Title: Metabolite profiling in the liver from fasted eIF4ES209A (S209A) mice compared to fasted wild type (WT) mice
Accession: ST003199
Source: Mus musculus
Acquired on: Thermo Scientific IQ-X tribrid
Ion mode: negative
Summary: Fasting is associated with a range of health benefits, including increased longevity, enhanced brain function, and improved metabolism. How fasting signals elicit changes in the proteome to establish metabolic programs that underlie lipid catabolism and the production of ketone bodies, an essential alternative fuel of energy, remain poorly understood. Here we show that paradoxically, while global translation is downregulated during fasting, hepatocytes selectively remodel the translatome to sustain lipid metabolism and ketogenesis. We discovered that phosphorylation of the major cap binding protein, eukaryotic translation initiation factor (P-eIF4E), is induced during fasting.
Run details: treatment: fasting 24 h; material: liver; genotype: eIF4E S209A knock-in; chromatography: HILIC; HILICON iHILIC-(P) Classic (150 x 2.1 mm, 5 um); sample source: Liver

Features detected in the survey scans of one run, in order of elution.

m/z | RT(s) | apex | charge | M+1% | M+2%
304.046 | 232 | 1.5e4 | - | - | -
259.130 | 232 | 1.1e4 | - | - | -
347.051 | 232 | 1.1e4 | - | - | -
370.137 | 232 | 1.0e4 | - | - | -
134.051 | 234 | 1.1e5 | 1 | 8 | -
134.054 | 234 | 5.6e4 | - | - | -
192.034 | 234 | 3.6e4 | - | - | -
202.072 | 234 | 2.2e4 | - | - | -
134.056 | 234 | 1.8e4 | - | - | -
210.044 | 234 | 1.5e4 | - | - | -
466.135 | 234 | 1.0e4 | - | - | -
223.040 | 235 | 1.2e5 | 1 | 7 | -
255.099 | 235 | 3.9e4 | - | - | -
151.994 | 235 | 1.4e4 | - | - | -
123.056 | 235 | 1.0e4 | - | - | -
149.046 | 237 | 1.1e5 | 1 | 7 | -
139.051 | 237 | 1.6e4 | - | - | -
106.981 | 238 | 2.7e4 | - | - | -
363.090 | 238 | 2.1e4 | - | - | -
112.041 | 240 | 5.7e4 | - | - | -
251.104 | 240 | 1.0e4 | - | - | -
599.321 | 241 | 9.1e4 | - | - | -
114.936 | 241 | 8.7e4 | - | - | -
107.061 | 241 | 7.4e4 | - | - | -
619.289 | 241 | 5.5e4 | - | - | -
184.073 | 241 | 4.0e4 | - | - | -
157.062 | 241 | 2.4e4 | - | - | -
132.013 | 241 | 2.1e4 | - | - | -
173.009 | 241 | 1.8e4 | - | - | -
175.098 | 241 | 1.0e4 | - | - | -
121.041 | 243 | 8.1e4 | - | - | -
117.056 | 243 | 4.3e4 | - | - | -
172.062 | 243 | 2.8e4 | - | - | -
427.158 | 243 | 2.8e4 | - | - | -
117.038 | 243 | 2.5e4 | - | - | -
157.123 | 243 | 2.5e4 | - | - | -
92.022 | 243 | 2.2e4 | - | - | -
101.061 | 243 | 2.2e4 | - | - | -
349.162 | 243 | 2.2e4 | - | - | -
187.061 | 243 | 1.9e4 | - | - | -
109.942 | 243 | 1.7e4 | - | - | -
155.035 | 243 | 1.4e4 | - | - | -
111.000 | 243 | 1.4e4 | - | - | -
193.072 | 243 | 1.3e4 | - | - | -
156.067 | 243 | 1.3e4 | - | - | -
206.047 | 243 | 1.3e4 | - | - | -
157.087 | 243 | 1.3e4 | - | - | -
293.176 | 243 | 1.1e4 | - | - | -
126.996 | 243 | 1.1e4 | - | - | -
112.986 | 244 | 1.5e5 | - | - | -
130.931 | 244 | 1.5e5 | - | - | -
235.082 | 244 | 1.2e5 | 1 | 10 | -
170.986 | 244 | 9.2e4 | - | - | -
574.281 | 244 | 7.1e4 | 1 | 29 | -
132.929 | 244 | 6.8e4 | - | - | -
143.035 | 244 | 6.8e4 | - | - | -
162.023 | 244 | 6.6e4 | 1 | 16 | -
225.113 | 244 | 6.2e4 | - | - | -
321.131 | 244 | 5.9e4 | - | - | -
224.166 | 244 | 5.7e4 | - | - | -
371.150 | 244 | 5.2e4 | - | - | -
74.991 | 244 | 5.2e4 | - | - | -
75.009 | 244 | 4.7e4 | - | - | -
116.935 | 244 | 4.6e4 | - | - | -
142.051 | 244 | 4.2e4 | - | - | -
100.986 | 244 | 4.0e4 | - | - | -
72.993 | 244 | 3.8e4 | - | - | -
76.970 | 244 | 3.7e4 | - | - | -
173.046 | 244 | 3.5e4 | - | - | -
85.004 | 244 | 3.1e4 | - | - | -
116.960 | 244 | 3.0e4 | - | - | -
172.983 | 244 | 3.0e4 | - | - | -
212.075 | 244 | 2.6e4 | - | - | -
115.077 | 244 | 2.4e4 | - | - | -
78.959 | 244 | 2.4e4 | - | - | -
185.046 | 244 | 2.3e4 | - | - | -
212.835 | 244 | 2.1e4 | - | - | -
216.015 | 244 | 2.1e4 | - | - | -
219.176 | 244 | 2.1e4 | - | - | -
122.072 | 244 | 2.0e4 | - | - | -
135.971 | 244 | 2.0e4 | - | - | -
125.036 | 244 | 1.7e4 | - | - | -
334.078 | 244 | 1.6e4 | - | - | -
99.045 | 244 | 1.5e4 | - | - | -
259.987 | 244 | 1.4e4 | - | - | -
330.174 | 244 | 1.4e4 | - | - | -
151.061 | 244 | 1.4e4 | - | - | -
267.124 | 244 | 1.4e4 | - | - | -
270.101 | 244 | 1.3e4 | - | - | -
127.077 | 244 | 1.3e4 | - | - | -
143.108 | 244 | 1.3e4 | - | - | -
145.051 | 244 | 1.3e4 | - | - | -
213.077 | 244 | 1.2e4 | - | - | -
135.066 | 244 | 1.2e4 | - | - | -
177.041 | 244 | 1.2e4 | - | - | -
222.063 | 244 | 1.1e4 | - | - | -
169.087 | 244 | 1.1e4 | - | - | -
77.014 | 244 | 1.1e4 | - | - | -
616.291 | 244 | 1.1e4 | - | - | -
139.938 | 244 | 1.1e4 | - | - | -
327.233 | 244 | 1.1e4 | - | - | -
127.040 | 244 | 1.0e4 | - | - | -
161.059 | 244 | 1.0e4 | - | - | -
203.056 | 244 | 1.0e4 | - | - | -
162.983 | 244 | 1.0e4 | - | - | -
91.043 | 246 | 2.5e4 | - | - | -
160.068 | 246 | 2.0e4 | - | - | -
174.077 | 246 | 1.5e4 | - | - | -
138.017 | 246 | 1.3e4 | - | - | -
84.045 | 247 | 2.4e4 | - | - | -
430.147 | 247 | 1.0e4 | - | - | -
941.457 | 247 | 1.0e4 | - | - | -
165.019 | 249 | 1.6e5 | - | - | -
818.556 | 249 | 1.5e5 | 1 | 45 | 18
196.134 | 249 | 1.4e5 | 1 | 12 | -
866.556 | 249 | 1.1e5 | 1 | 58 | 26
599.321 | 249 | 9.5e4 | 1 | 30 | -
762.508 | 249 | 9.3e4 | 1 | 51 | 26
556.326 | 249 | 8.4e4 | 1 | 29 | -
159.030 | 249 | 8.2e4 | - | - | -
140.072 | 249 | 7.7e4 | - | - | -
842.555 | 249 | 6.8e4 | 1 | 51 | -
146.046 | 249 | 6.5e4 | - | - | -
115.040 | 249 | 5.4e4 | - | - | -
240.124 | 249 | 4.6e4 | - | - | -
217.083 | 249 | 4.6e4 | - | - | -
409.236 | 249 | 4.4e4 | 1 | 25 | -
125.900 | 249 | 4.1e4 | - | - | -
452.279 | 249 | 3.7e4 | - | - | -
844.568 | 249 | 3.1e4 | 1 | 37 | -
286.637 | 249 | 3.1e4 | 2 | 29 | -
480.310 | 249 | 2.7e4 | - | - | -
136.552 | 249 | 2.6e4 | - | - | -
816.540 | 249 | 2.5e4 | 1 | 51 | -
738.508 | 249 | 2.5e4 | 1 | 45 | -
584.357 | 249 | 2.5e4 | - | - | -
229.083 | 249 | 2.3e4 | - | - | -
580.326 | 249 | 2.3e4 | 1 | 29 | -
766.539 | 249 | 2.0e4 | 1 | 43 | -
846.586 | 249 | 1.7e4 | - | - | -
790.537 | 249 | 1.6e4 | - | - | -
145.062 | 249 | 1.5e4 | - | - | -
159.118 | 249 | 1.4e4 | - | - | -
840.540 | 249 | 1.3e4 | - | - | -
435.252 | 249 | 1.3e4 | - | - | -
269.078 | 249 | 1.2e4 | - | - | -
478.025 | 249 | 1.2e4 | - | - | -
285.134 | 249 | 1.2e4 | - | - | -
582.341 | 249 | 1.1e4 | - | - | -
141.019 | 249 | 1.1e4 | - | - | -
433.236 | 249 | 1.0e4 | - | - | -
892.571 | 249 | 1.0e4 | - | - | -
799.561 | 249 | 1.0e4 | - | - | -
524.300 | 249 | 1.0e4 | - | - | -
870.585 | 249 | 9.8e3 | - | - | -
122.976 | 251 | 1.4e5 | - | - | -
137.036 | 251 | 1.0e5 | - | - | -
326.125 | 251 | 7.1e4 | 1 | 16 | -
171.052 | 251 | 5.5e4 | - | - | -
112.015 | 251 | 4.5e4 | - | - | -
184.062 | 251 | 4.1e4 | - | - | -
379.172 | 251 | 3.6e4 | - | - | -
324.094 | 251 | 3.2e4 | - | - | -
96.020 | 251 | 2.7e4 | - | - | -
195.051 | 251 | 2.3e4 | - | - | -
788.524 | 251 | 2.3e4 | 1 | 62 | -
267.197 | 251 | 2.0e4 | - | - | -
714.508 | 251 | 1.8e4 | - | - | -
206.082 | 251 | 1.6e4 | - | - | -
111.015 | 251 | 1.6e4 | - | - | -
372.105 | 251 | 1.6e4 | - | - | -
568.268 | 251 | 1.5e4 | - | - | -
740.523 | 251 | 1.4e4 | - | - | -
171.103 | 251 | 1.4e4 | - | - | -
97.030 | 251 | 1.2e4 | - | - | -
298.024 | 251 | 1.2e4 | - | - | -
282.135 | 251 | 1.0e4 | - | - | -
152.072 | 251 | 1.0e4 | - | - | -
181.124 | 251 | 9.9e3 | - | - | -
235.040 | 252 | 1.6e5 | - | - | -
147.030 | 252 | 1.5e5 | 1 | 6 | -
350.109 | 252 | 1.0e5 | 1 | 17 | -
170.997 | 252 | 5.2e4 | - | - | -
131.010 | 252 | 2.6e4 | - | - | -
333.058 | 252 | 2.5e4 | - | - | -
244.040 | 252 | 1.8e4 | - | - | -
413.156 | 252 | 1.5e4 | - | - | -
94.030 | 252 | 1.3e4 | - | - | -
165.041 | 252 | 1.3e4 | - | - | -
296.114 | 252 | 1.2e4 | - | - | -
164.058 | 252 | 1.2e4 | - | - | -
116.929 | 254 | 1.2e5 | - | - | -
134.895 | 254 | 6.4e4 | - | - | -
514.285 | 254 | 6.0e4 | 1 | 30 | -
230.115 | 254 | 5.0e4 | - | - | -
243.051 | 254 | 4.7e4 | - | - | -
251.079 | 254 | 3.6e4 | - | - | -
163.018 | 254 | 2.4e4 | - | - | -
738.395 | 254 | 2.3e4 | - | - | -
188.093 | 254 | 2.0e4 | - | - | -
